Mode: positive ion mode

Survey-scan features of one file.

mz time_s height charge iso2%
351.000 16 2.2e4 - -
353.340 16 2.1e4 - -
362.958 16 2.1e4 - -
352.983 16 2.0e4 - -
399.358 16 4.0e5 - -
371.101 16 3.3e5 - -
352.357 16 2.0e5 - -
392.313 16 1.8e5 - -
364.261 16 1.4e5 - -
376.218 16 1.0e5 - -
359.017 16 5.6e4 - -
376.209 16 5.3e4 - -
381.254 16 4.1e4 - -
355.246 16 3.8e4 - -
387.347 16 3.6e4 - -
366.322 16 2.9e4 - -
359.316 17 6.0e6 - -
397.271 17 1.4e6 - -
376.298 17 3.7e5 - -
363.310 17 2.3e5 - -
393.189 17 1.3e5 - -
390.359 17 9.7e4 - -
356.070 17 8.7e4 - -
395.367 17 5.5e4 - -
367.268 17 4.1e4 - -
376.962 17 4.0e4 - -
385.257 17 3.5e4 - -
354.241 17 3.2e4 - -
372.191 17 3.1e4 - -
353.195 17 2.5e4 - -
357.278 17 2.0e4 - -
363.173 18 2.3e5 1 -
374.363 18 2.0e5 - -
357.240 18 1.1e5 - -
364.248 18 1.0e5 - -
351.252 18 6.2e4 1 -
381.197 18 5.4e4 - -
353.209 18 4.9e4 - -
384.208 18 3.7e4 - -
368.282 18 3.2e4 - -
